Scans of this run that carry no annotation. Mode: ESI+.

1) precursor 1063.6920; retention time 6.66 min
VS [over 50%]: 520.339 544.340 | S [20 to 50%]: 184.075 545.343 521.343 104.108 | M [5 to 20%]: 542.322 483.249 543.324 502.329 546.347 | W [up to 5%]: 526.327 522.346

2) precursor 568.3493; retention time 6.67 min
VS [over 50%]: 184.075 | S [20 to 50%]: 104.108 507.247 | M [5 to 20%]: 185.078 508.253 125.002 | W [up to 5%]: 146.983

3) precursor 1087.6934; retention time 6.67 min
VS [over 50%]: 544.339 | S [20 to 50%]: 184.075 545.344 | M [5 to 20%]: 104.109 542.321 566.321 520.339 568.338 507.248 483.248 567.325 526.329 | W [up to 5%]: 546.346 543.324 521.345

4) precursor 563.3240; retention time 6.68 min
VS [over 50%]: 507.248 104.108 | S [20 to 50%]: 184.074 146.984 | M [5 to 20%]: 343.195 497.195 526.330 508.251 240.101 479.188 361.274 | W [up to 5%]: 463.216 383.255 216.980 344.201 125.001 86.098 361.206

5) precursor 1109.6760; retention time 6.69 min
VS [over 50%]: 566.321 507.247 | S [20 to 50%]: 104.108 567.326 544.338 568.336 | M [5 to 20%]: 184.074 508.252 542.320 1109.661 569.341 545.345 | W [up to 5%]: 590.321 483.244 558.351

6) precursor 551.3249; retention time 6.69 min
VS [over 50%]: 104.109 | S [20 to 50%]: 184.074 343.194 | M [5 to 20%]: 502.331 497.196 526.326 473.203 240.101 337.203 216.981 479.185 125.002 527.339 86.097 499.215 162.944 526.248 337.269

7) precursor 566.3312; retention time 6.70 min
VS [over 50%]: 184.075 507.247 | S [20 to 50%]: 104.109 508.253 | M [5 to 20%]: 146.984 125.003 86.098 | W [up to 5%]: 185.078 361.275

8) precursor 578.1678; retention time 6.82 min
VS [over 50%]: 184.074 240.101 331.213 | S [20 to 50%]: 313.204 459.245 216.981 146.983 | M [5 to 20%]: 295.199 332.218 314.211 124.997 104.109 155.015 518.314 478.263 198.970 241.107 475.212

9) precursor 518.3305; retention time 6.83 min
VS [over 50%]: 184.074 313.274 146.983 | S [20 to 50%]: 459.249 104.109 | M [5 to 20%]: 314.277 460.253 240.101 257.249 125.000 86.097 | W [up to 5%]: 185.077 239.237 95.087 337.274

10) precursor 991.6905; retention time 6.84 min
VS [over 50%]: 184.075 | S [20 to 50%]: 496.340 | M [5 to 20%]: 497.342 | W [up to 5%]: 185.079

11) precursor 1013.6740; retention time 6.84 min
VS [over 50%]: 518.322 | S [20 to 50%]: 459.248 519.325 | M [5 to 20%]: 184.075 520.334 146.983 460.251 313.274 | W [up to 5%]: 496.340

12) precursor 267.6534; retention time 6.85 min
VS [over 50%]: 184.075 190.965 216.981 | S [20 to 50%]: 125.001 104.108 172.952 198.971 154.944 | M [5 to 20%]: 86.098 180.961 136.930 240.101 162.948 181.026 112.992 228.982 102.928 151.018

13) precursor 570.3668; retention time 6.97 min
VS [over 50%]: 184.075 | M [5 to 20%]: 104.109 185.078 125.001

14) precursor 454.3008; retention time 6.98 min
VS [over 50%]: 313.275 | S [20 to 50%]: 282.279 314.277 | W [up to 5%]: 239.241 283.287 155.010

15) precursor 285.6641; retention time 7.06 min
VS [over 50%]: 184.074 190.964 | S [20 to 50%]: 216.980 198.971 104.110 228.983 | M [5 to 20%]: 172.955 210.972 192.960 149.010 131.006 125.003 118.921 162.948 136.933 154.941 91.055 167.025

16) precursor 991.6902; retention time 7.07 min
VS [over 50%]: 496.340 | S [20 to 50%]: 497.343 184.075 | M [5 to 20%]: 104.108 478.329 | W [up to 5%]: 498.346

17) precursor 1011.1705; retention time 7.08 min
VS [over 50%]: 518.321 | S [20 to 50%]: 104.108 459.248 | M [5 to 20%]: 519.325 460.252 515.316 510.354 | W [up to 5%]: 762.983 763.482 496.340 515.816

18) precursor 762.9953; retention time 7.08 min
VS [over 50%]: 104.108 | S [20 to 50%]: 459.249 | M [5 to 20%]: 478.328 184.075 518.322 515.314 496.338 313.275 479.332 515.818 | W [up to 5%]: 105.110 460.250 240.104 478.262 555.180 534.285 510.352 519.325

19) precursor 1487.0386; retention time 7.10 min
VS [over 50%]: 496.339 | S [20 to 50%]: 991.673 497.343 992.678 | M [5 to 20%]: 184.075 993.681 104.108 | W [up to 5%]: 498.344 478.329 599.438

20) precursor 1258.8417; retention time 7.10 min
VS [over 50%]: 104.108 518.323 | S [20 to 50%]: 1011.152 1010.653 1013.656 510.354 1011.651 519.326 | M [5 to 20%]: 515.312 459.248 763.485 762.986 1014.656 496.338 511.359 1012.159 515.819 1258.831

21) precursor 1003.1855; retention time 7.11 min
VS [over 50%]: 496.340 518.322 | S [20 to 50%]: 184.075 104.108 497.344 459.249 519.327 | M [5 to 20%]: 991.678 478.330 460.253 992.681 | W [up to 5%]: 498.346 510.356 520.329

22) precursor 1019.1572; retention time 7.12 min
VS [over 50%]: 496.339 | S [20 to 50%]: 104.108 184.076 497.343 | M [5 to 20%]: 519.327 518.320 520.329 478.329 459.249 460.254 105.112 498.343 461.253 | W [up to 5%]: 521.334 991.676 653.363 479.333 550.259

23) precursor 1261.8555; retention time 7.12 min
VS [over 50%]: 518.322 104.108 | S [20 to 50%]: 519.325 459.246 1013.655 | M [5 to 20%]: 496.338 510.353 1014.660 460.257 105.110 1011.663 | W [up to 5%]: 1015.658 184.074 520.331 497.342 515.320 478.332 515.810

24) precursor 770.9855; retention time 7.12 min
VS [over 50%]: 184.075 496.342 | S [20 to 50%]: 104.108 | M [5 to 20%]: 497.340 478.325 378.993 550.252 673.241 552.267 | W [up to 5%]: 125.002 496.268 185.078 459.249 282.017 314.022 479.335 554.254 674.248

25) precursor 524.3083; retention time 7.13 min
VS [over 50%]: 184.076 | S [20 to 50%]: 104.108 478.330 | M [5 to 20%]: 185.080 496.232 494.239 240.103 512.246 258.009 479.338 378.992 214.940 | W [up to 5%]: 495.238 496.349 300.021 256.005 273.002 314.033

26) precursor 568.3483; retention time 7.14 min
VS [over 50%]: 509.263 | S [20 to 50%]: 184.074 104.108 146.984 510.268 | M [5 to 20%]: 363.291 | W [up to 5%]: 465.240 511.282 125.000

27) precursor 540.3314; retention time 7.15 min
VS [over 50%]: 104.109 184.075 | S [20 to 50%]: 528.344 345.210 216.979 | M [5 to 20%]: 240.099 313.277 499.216 478.331 449.201 481.195 459.258 363.294 500.218 105.113 479.334 258.040 364.026

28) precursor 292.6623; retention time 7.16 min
VS [over 50%]: 184.075 216.979 | S [20 to 50%]: 190.963 198.969 149.014 228.980 125.002 162.948 154.943 104.107 172.952 | M [5 to 20%]: 112.992 283.115 192.960 136.933 185.077 244.027 86.097

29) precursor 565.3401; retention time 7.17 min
VS [over 50%]: 509.265 104.108 | S [20 to 50%]: 363.289 146.982 | M [5 to 20%]: 184.072 499.216 510.264 345.202 364.294 | W [up to 5%]: 86.100 293.156 145.101 528.126 528.355 229.016 184.051

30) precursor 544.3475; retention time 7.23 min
VS [over 50%]: 184.075 | S [20 to 50%]: 146.983 339.292 | M [5 to 20%]: 485.265 104.108 340.292 125.000 | W [up to 5%]: 185.079 486.271 86.098

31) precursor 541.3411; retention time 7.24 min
VS [over 50%]: 146.983 339.288 | S [20 to 50%]: 485.263 184.075 240.100 | M [5 to 20%]: 104.109 265.252 181.028 216.975 278.931 486.263 125.001 340.300 339.224 121.104 346.016 | W [up to 5%]: 357.224 164.996

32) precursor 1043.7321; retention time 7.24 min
VS [over 50%]: 184.074 522.355 | M [5 to 20%]: 104.110 523.360 546.347 485.254 544.334 185.075 | W [up to 5%]: 518.302 240.104

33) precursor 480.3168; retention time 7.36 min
VS [over 50%]: 339.287 | S [20 to 50%]: 340.292 | M [5 to 20%]: 308.293 98.984 309.296 | W [up to 5%]: 135.118 121.102 265.250

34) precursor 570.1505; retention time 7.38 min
VS [over 50%]: 184.072 | S [20 to 50%]: 475.208 | M [5 to 20%]: 104.108 228.982 125.002 190.965 | W [up to 5%]: 491.175 215.993 339.214 491.007 539.928 269.980 262.923 197.980 337.213 261.905 457.203 105.109

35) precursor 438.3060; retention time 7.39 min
VS [over 50%]: 266.284 | S [20 to 50%]: 267.288 284.290 | M [5 to 20%]: 155.012 285.302 364.257 98.985 | W [up to 5%]: 339.215 268.293 420.276 184.072 338.280

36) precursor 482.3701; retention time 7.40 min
VS [over 50%]: 339.287 184.074 | S [20 to 50%]: 340.291 308.296 104.108 | M [5 to 20%]: 125.001 155.011 309.293 142.026 149.132 163.150 | W [up to 5%]: 121.104 341.289 86.096 132.049 97.067 308.240 124.929

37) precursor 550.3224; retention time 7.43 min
VS [over 50%]: 184.076 | S [20 to 50%]: 504.350 104.108 | M [5 to 20%]: 185.077 522.249 522.352 355.199 163.018 337.191 505.347 240.106 222.092 314.028 281.997 300.018 520.253 223.989 523.349

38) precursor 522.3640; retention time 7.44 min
VS [over 50%]: 184.075 | M [5 to 20%]: 104.108 185.078 125.001 | W [up to 5%]: 504.344 339.290

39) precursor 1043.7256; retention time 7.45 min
VS [over 50%]: 522.355 | S [20 to 50%]: 184.075 523.359 | M [5 to 20%]: 104.108 504.345 | W [up to 5%]: 524.362

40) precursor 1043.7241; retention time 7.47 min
VS [over 50%]: 522.355 | S [20 to 50%]: 523.359 184.075 | M [5 to 20%]: 104.108 | W [up to 5%]: 504.345 524.360

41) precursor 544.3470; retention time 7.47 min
VS [over 50%]: 485.264 | S [20 to 50%]: 104.108 486.267 339.289 146.983 | M [5 to 20%]: 184.075 | W [up to 5%]: 504.346 487.269 340.296 475.213

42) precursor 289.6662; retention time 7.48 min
VS [over 50%]: 214.943 184.075 256.006 | S [20 to 50%]: 231.931 125.000 274.016 188.925 272.995 237.994 102.095 104.108 | M [5 to 20%]: 240.101 196.929 270.966 274.993 252.960 181.029 216.951

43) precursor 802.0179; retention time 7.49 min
VS [over 50%]: 104.108 485.261 | S [20 to 50%]: 544.337 184.074 | M [5 to 20%]: 504.341 545.339 339.287 486.267 523.368 541.343 240.097 522.366 | W [up to 5%]: 475.216 511.791 505.352 541.828 622.032 546.330

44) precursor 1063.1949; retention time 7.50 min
VS [over 50%]: 544.338 | S [20 to 50%]: 485.266 104.109 545.343 | M [5 to 20%]: 486.272 | W [up to 5%]: 522.350

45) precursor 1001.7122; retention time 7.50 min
VS [over 50%]: 480.343 522.353 | S [20 to 50%]: 184.075 104.107 481.347 523.361 | M [5 to 20%]: 544.333 240.101 523.317 505.337 504.336 482.378 524.363 622.022 | W [up to 5%]: 332.073 105.111 104.056 536.376

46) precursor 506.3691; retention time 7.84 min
VS [over 50%]: 184.074 | S [20 to 50%]: 104.108 | M [5 to 20%]: 125.001 86.097 181.030 185.077 | W [up to 5%]: 240.102 105.111

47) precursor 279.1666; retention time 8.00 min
VS [over 50%]: 149.024 | S [20 to 50%]: 121.027 | M [5 to 20%]: 150.028 210.921 203.939 211.922 227.098 128.068 275.148 173.060 213.921

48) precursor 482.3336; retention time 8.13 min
VS [over 50%]: 341.306 | S [20 to 50%]: 342.312 | M [5 to 20%]: 285.280 310.307 261.850 343.001 342.285 267.267 283.261 328.979 | W [up to 5%]: 184.076 149.982

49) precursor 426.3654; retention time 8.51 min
VS [over 50%]: 85.029 144.103 | S [20 to 50%]: 265.249 367.285 324.331 | M [5 to 20%]: 95.087 163.150 153.134 184.075 247.247 123.118 283.195 86.035 104.109 97.102 255.157 311.223 121.101

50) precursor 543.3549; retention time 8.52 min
VS [over 50%]: 487.280 104.108 | S [20 to 50%]: 341.307 | M [5 to 20%]: 146.983 506.361 184.075 216.978 507.365 488.289 240.102 506.293 | W [up to 5%]: 342.307 477.226 334.959

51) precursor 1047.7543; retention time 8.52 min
VS [over 50%]: 524.371 | S [20 to 50%]: 525.374 184.075 | M [5 to 20%]: 104.108 526.375 506.360

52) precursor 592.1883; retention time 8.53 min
VS [over 50%]: 184.075 | S [20 to 50%]: 104.108 240.102 506.357 | M [5 to 20%]: 357.972 524.376 228.982 341.236 167.022 185.080 316.906 247.211 296.058 216.979 447.288 121.067 459.217 149.011

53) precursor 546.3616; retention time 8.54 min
VS [over 50%]: 487.280 | S [20 to 50%]: 104.108 488.282 341.306 | M [5 to 20%]: 146.983 546.354 | W [up to 5%]: 342.310 506.364 489.286 184.074 216.979 443.252

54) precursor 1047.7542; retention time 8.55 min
VS [over 50%]: 524.370 | S [20 to 50%]: 525.374 184.075 | M [5 to 20%]: 104.108 506.360 | W [up to 5%]: 526.376

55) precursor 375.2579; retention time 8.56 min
VS [over 50%]: 375.253 | M [5 to 20%]: 249.107 | W [up to 5%]: 209.021 184.077 248.097 127.015

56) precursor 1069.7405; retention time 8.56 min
VS [over 50%]: 546.355 | S [20 to 50%]: 487.282 104.109 547.353 | M [5 to 20%]: 488.281 1069.726 | W [up to 5%]: 548.366 524.369

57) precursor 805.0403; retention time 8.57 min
VS [over 50%]: 104.108 | S [20 to 50%]: 487.277 184.073 546.344 | M [5 to 20%]: 547.355 506.357 341.303 524.373 622.023 105.110 507.359 240.102 329.999 257.011 443.248 577.847 86.100 308.963

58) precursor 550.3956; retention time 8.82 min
VS [over 50%]: 184.075 | M [5 to 20%]: 104.109 550.390 532.378 185.077 494.004 | W [up to 5%]: 258.107 342.317

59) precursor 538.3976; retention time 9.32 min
VS [over 50%]: 184.074 | S [20 to 50%]: 104.102 | M [5 to 20%]: 185.077 256.267 311.292 125.000 455.794 184.040 219.061

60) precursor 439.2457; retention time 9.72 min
VS [over 50%]: 337.205 | S [20 to 50%]: 319.195 338.210 | M [5 to 20%]: 355.216 339.209 356.218 166.986 139.079 437.190 321.215 261.897 320.199 | W [up to 5%]: 181.083 168.011

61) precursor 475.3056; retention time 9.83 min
VS [over 50%]: 251.048 307.112 363.169 | M [5 to 20%]: 364.165 308.107 252.053 175.018 363.120 419.235

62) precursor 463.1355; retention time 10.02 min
VS [over 50%]: 225.045 299.063 | S [20 to 50%]: 223.065 300.065 | M [5 to 20%]: 226.045 227.041 285.013 301.062 281.055 207.033 224.065 167.056 355.071 283.042 282.051 149.047 | W [up to 5%]: 267.003 228.032

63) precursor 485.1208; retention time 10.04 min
VS [over 50%]: 227.040 225.046 299.060 223.065 301.057 | S [20 to 50%]: 167.059 207.040 229.025 250.913 300.058 266.882 302.053 260.847 303.062 288.004 193.078

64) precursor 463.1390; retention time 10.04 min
VS [over 50%]: 225.045 299.062 | S [20 to 50%]: 223.066 300.064 | M [5 to 20%]: 226.046 281.052 285.013 301.060 207.033 227.043 227.025 283.030 167.058 224.067 | W [up to 5%]: 282.053 355.071 267.005 359.026

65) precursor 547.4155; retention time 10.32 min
VS [over 50%]: 311.190 | S [20 to 50%]: 329.201 | M [5 to 20%]: 312.193 293.181 329.136 111.123 208.023 411.773 311.309

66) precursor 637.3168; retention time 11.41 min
VS [over 50%]: 581.242 393.087 337.025 525.181 | S [20 to 50%]: 582.246 | M [5 to 20%]: 526.182 469.117 147.120 394.088 239.047 470.123 | W [up to 5%]: 189.167 583.247 338.030 295.111

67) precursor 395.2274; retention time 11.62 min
VS [over 50%]: 189.009 174.992 | S [20 to 50%]: 148.966 173.011 116.981 191.004 203.023 176.993 199.030 185.014 131.003 171.033 | M [5 to 20%]: 158.996 170.998 213.045 181.054 143.000 157.016

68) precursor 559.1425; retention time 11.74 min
VS [over 50%]: 225.048 299.067 287.012 357.072 301.063 227.045 | S [20 to 50%]: 224.065 286.013 359.066 228.027 275.199 266.990 177.037 244.963 184.889

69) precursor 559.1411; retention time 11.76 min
VS [over 50%]: 357.067 223.066 301.060 225.064 226.042 225.041 287.005 356.070 299.069 227.043 358.065 286.008 | S [20 to 50%]: 300.059 285.016 359.064 224.072 355.063 302.058

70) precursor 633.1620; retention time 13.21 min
VS [over 50%]: 356.072 167.057 225.063 355.069 301.053 299.065 287.004 225.042 361.026 227.035 226.045 285.020 357.070 | S [20 to 50%]: 358.060 224.051 302.053 335.202 223.069

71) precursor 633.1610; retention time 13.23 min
VS [over 50%]: 357.067 299.063 301.059 223.064 356.075 225.055 | S [20 to 50%]: 300.064 286.012 287.010 361.030 358.068 355.068 224.067 227.043 226.042 285.015 | M [5 to 20%]: 288.007 359.066

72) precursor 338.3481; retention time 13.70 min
VS [over 50%]: 135.118 107.087 121.103 100.076 109.103 111.081 95.086 338.343 97.103 149.134 114.093 | S [20 to 50%]: 97.065 303.307 139.113 191.182 125.097 153.132 111.119

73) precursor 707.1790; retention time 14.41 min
VS [over 50%]: 597.485 134.983 595.467 299.059 184.078 | S [20 to 50%]: 596.478 261.226 107.087 335.261 575.510 361.038 598.491 224.067 | M [5 to 20%]: 287.012 357.074 317.264 151.106 301.060

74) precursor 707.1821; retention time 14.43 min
VS [over 50%]: 355.072 357.065 361.027 301.060 299.061 223.066 356.072 597.484 | S [20 to 50%]: 360.030 359.027 285.010 358.068 595.481 431.095 225.059 300.066 286.008 184.074

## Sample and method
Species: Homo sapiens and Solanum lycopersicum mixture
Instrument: maXis
Study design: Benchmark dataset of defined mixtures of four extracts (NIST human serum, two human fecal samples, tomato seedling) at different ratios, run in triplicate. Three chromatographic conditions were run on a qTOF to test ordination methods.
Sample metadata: extract: 70/30 methanol/water, SPE Oasis HLB; material: mixture of human serum (NIST SRM 1950), human fecal extracts and tomato seedling extract; serum percent: 100
Title: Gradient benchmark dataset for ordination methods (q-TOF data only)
